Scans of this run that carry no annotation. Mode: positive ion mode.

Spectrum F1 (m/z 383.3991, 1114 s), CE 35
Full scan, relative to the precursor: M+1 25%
mz,intensity
266.957,100
267.958,41
248.947,34
249.948,26
290.924,26
308.331,22
170.174,21
82.938,19
189.064,19
216.840,18

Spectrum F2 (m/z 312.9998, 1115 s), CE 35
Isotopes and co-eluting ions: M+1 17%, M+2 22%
mz,intensity
91.055,100
176.025,74
158.015,60
153.009,41
134.999,33
199.041,29
149.023,27
289.940,26
286.906,23
181.031,22
304.916,19
307.937,18
271.930,16
289.925,14
301.999,10
82.995,9
122.915,8
239.135,8
86.876,8
78.872,8

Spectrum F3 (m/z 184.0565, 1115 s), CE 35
mz,intensity
156.008,100
137.997,89
161.041,59
179.024,54
117.051,47
136.046,39
155.007,35
161.013,35
135.062,33
136.996,29
118.035,26
179.051,26
143.030,22
178.023,15
119.988,14
143.048,13
161.059,12
100.025,11
184.057,9
136.000,7
160.012,7
154.010,7
86.097,6
137.971,6
160.986,5
179.070,4
72.901,4

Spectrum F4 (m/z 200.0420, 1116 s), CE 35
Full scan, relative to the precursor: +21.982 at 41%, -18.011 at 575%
mz,intensity
177.026,100
154.010,61
159.015,51
135.999,50
150.976,35
194.987,33
152.974,18
132.966,13
153.009,12
176.025,10
176.989,10
178.001,8
134.999,8
182.031,8
125.077,7
66.072,7
138.119,7
135.992,7

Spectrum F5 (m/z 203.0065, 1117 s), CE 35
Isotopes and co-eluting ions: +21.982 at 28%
mz,intensity
179.990,100
198.001,76
197.991,72
100.025,65
179.981,41
174.985,36
128.953,35
118.035,33
156.975,23
161.096,14
156.967,11
203.007,10
180.011,6
104.096,6
181.088,5
178.023,5
157.004,5
103.111,5
117.135,4

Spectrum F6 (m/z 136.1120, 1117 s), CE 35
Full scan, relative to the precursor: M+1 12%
mz,intensity
136.112,100
121.089,1

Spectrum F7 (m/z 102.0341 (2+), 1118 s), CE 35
mz,intensity
60.958,100
56.966,43
79.018,43
97.008,41
88.024,32
74.097,22
74.061,18
76.516,15
120.024,12
67.510,10
58.066,10
85.065,10
90.526,9
56.050,4
97.029,4

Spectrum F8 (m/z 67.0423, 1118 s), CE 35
mz,intensity
67.042,100
62.089,60
57.477,59

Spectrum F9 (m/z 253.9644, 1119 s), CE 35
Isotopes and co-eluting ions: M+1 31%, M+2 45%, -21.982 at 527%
mz,intensity
212.938,100
230.949,99
248.947,37
253.964,19

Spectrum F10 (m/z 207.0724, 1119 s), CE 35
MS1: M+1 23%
mz,intensity
143.030,100
100.025,31
161.040,23
198.971,18
118.035,18
198.903,11

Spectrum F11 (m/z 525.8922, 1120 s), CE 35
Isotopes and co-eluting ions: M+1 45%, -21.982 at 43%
mz,intensity
274.960,100
511.966,40
133.841,36
352.250,34
203.245,34
436.785,32
241.306,32
225.182,32

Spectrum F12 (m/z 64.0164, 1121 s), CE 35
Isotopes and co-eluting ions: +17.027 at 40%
mz,intensity
57.187,100

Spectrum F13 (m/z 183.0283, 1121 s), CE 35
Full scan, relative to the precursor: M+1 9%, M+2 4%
mz,intensity
155.007,100
136.996,80
178.023,48
160.012,33
154.010,5
136.000,4

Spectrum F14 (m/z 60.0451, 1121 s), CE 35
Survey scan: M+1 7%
mz,intensity
60.045,100
60.064,63
60.058,21

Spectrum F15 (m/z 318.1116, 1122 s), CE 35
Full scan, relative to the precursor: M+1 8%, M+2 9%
mz,intensity
313.106,100
290.090,70
295.095,65
248.043,45
254.033,25
270.064,18
272.079,18
288.075,14
272.043,13
318.111,13
230.033,13
219.017,10
268.049,9
201.006,5
286.059,4

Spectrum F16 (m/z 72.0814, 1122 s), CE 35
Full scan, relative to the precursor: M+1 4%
mz,intensity
72.081,100
55.055,15
57.058,5

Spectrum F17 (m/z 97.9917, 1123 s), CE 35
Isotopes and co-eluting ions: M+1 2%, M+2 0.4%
mz,intensity
56.966,100

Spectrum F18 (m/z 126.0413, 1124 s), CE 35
mz,intensity
102.022,100
120.033,78
103.026,76
101.025,74
121.036,66
121.015,53
119.036,52
85.051,17
120.014,15
103.019,13
90.957,11
83.015,11
104.114,10
113.925,9
85.015,9
54.083,9

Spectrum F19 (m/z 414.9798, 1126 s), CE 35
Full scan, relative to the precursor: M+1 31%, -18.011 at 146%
mz,intensity
214.159,100
119.086,25
251.981,24
344.885,11
296.781,8
73.047,7
72.980,7
78.891,7
72.929,6
73.071,6

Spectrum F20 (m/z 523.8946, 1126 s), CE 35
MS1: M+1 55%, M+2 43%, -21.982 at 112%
mz,intensity
272.962,100
505.096,29
368.005,28
61.906,24
473.072,24
120.063,21
55.963,19

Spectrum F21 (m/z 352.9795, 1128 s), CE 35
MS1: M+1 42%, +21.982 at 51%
mz,intensity
216.005,100
192.990,100
211.000,76
234.016,55
239.021,33
326.884,29
229.812,16
118.987,16
105.878,15
291.060,15
209.977,15

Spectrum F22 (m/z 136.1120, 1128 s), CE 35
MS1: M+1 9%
mz,intensity
136.112,100
121.089,3

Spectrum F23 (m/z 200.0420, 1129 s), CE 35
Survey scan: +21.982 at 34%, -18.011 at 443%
mz,intensity
177.026,100
154.010,64
159.015,62
136.000,62
194.987,61
150.976,42
152.974,28
132.966,20
176.980,16
176.951,16
135.992,14
134.013,14
176.989,13
134.963,12
176.026,12
153.010,11
159.061,11
113.108,10
114.988,10
200.042,10
106.931,9
60.890,9

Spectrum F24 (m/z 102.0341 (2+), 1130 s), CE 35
mz,intensity
60.958,100
97.008,57
79.018,55
56.966,47
88.024,45
74.097,30
67.511,17
74.061,16
58.066,13
76.516,12
90.526,12
120.024,11
85.065,10
70.013,5
72.081,5
57.071,5
99.531,5
126.075,4

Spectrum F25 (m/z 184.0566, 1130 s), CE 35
mz,intensity
137.997,100
156.008,93
161.041,70
179.024,51
117.051,39
161.013,38
155.007,36
118.035,33
135.061,33
136.045,32
136.996,29
119.988,21
179.051,21
143.030,17
161.059,14
178.023,12
143.048,10
100.025,9
184.057,8
120.033,6
138.043,6
136.000,6
179.069,5
60.958,5
154.010,5
137.971,5
160.012,4
67.034,4
69.885,4
110.848,4

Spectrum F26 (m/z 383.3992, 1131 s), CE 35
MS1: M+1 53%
mz,intensity
266.957,100
267.958,40
308.935,40
282.935,28
235.795,23
248.947,22
193.134,21
233.897,21
330.018,20

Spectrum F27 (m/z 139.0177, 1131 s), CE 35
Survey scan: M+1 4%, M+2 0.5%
mz,intensity
56.966,100
97.992,18
116.002,13
134.012,10
77.008,8
72.937,7
73.082,6

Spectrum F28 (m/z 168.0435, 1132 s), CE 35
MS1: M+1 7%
mz,intensity
145.028,100
102.022,76
120.033,63
163.038,43
122.012,31
140.022,16
168.044,10
84.012,7
163.020,7
143.048,5
125.038,5
100.025,4

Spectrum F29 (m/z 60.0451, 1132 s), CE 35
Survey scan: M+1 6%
mz,intensity
60.045,100
60.064,63
60.058,21

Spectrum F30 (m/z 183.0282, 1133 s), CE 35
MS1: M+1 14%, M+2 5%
mz,intensity
155.007,100
136.996,84
178.023,55
160.012,31
136.000,4
154.010,4

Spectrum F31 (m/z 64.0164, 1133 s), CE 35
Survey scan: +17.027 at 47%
mz,intensity
64.019,100
64.238,62

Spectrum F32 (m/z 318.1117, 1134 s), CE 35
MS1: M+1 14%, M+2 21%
mz,intensity
313.106,100
295.096,75
290.090,72
248.043,46
254.033,26
272.043,20
270.064,20
272.080,18
288.074,18
230.033,17
318.112,15
219.017,10
268.048,10
201.007,7
219.249,7
286.059,6
277.085,5

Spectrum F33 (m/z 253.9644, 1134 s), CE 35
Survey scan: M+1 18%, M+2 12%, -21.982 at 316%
mz,intensity
230.949,100
212.938,94
215.108,35
248.946,27
253.965,14

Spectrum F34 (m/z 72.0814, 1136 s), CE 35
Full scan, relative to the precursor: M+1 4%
mz,intensity
72.081,100
55.055,16
57.058,6

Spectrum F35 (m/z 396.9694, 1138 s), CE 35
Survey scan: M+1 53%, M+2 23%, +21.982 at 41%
mz,intensity
219.185,100
216.006,71
211.000,64
192.990,60
234.015,55
326.886,41
379.777,39
370.898,28
343.697,26
371.896,24
310.047,23
130.087,22
169.106,22

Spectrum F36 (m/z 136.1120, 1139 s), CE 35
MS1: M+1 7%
mz,intensity
136.112,100
121.089,1

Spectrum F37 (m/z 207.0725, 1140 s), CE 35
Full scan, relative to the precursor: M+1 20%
mz,intensity
143.030,100
161.041,34
100.025,29
118.035,16
198.971,15
56.909,11
57.036,9

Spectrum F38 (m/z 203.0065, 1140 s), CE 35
mz,intensity
179.991,100
198.002,84
197.992,53
100.025,47
179.981,39
156.975,34
174.985,34
118.035,33
128.953,31
161.096,16
203.007,11
144.928,8
161.980,7
138.956,6
60.924,6
156.969,5
103.859,5
131.022,5
62.911,5
51.033,5

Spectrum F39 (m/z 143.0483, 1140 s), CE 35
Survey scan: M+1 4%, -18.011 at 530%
mz,intensity
120.024,100
137.998,28
136.045,23
138.034,20
100.112,20
120.032,16
118.035,16
60.958,13
119.988,11
97.008,9
74.930,8
67.066,7
62.014,7
66.925,7
66.993,7

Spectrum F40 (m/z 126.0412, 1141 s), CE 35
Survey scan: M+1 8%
mz,intensity
102.022,100
103.026,98
120.032,76
121.015,67
121.036,66
101.025,65
119.036,56
85.051,21
121.029,19
100.025,16
84.928,16
84.960,14
94.869,13
75.914,12
116.102,11

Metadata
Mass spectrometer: Q Exactive
Run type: pooled QC
Method: HILIC positive mode DDA
Run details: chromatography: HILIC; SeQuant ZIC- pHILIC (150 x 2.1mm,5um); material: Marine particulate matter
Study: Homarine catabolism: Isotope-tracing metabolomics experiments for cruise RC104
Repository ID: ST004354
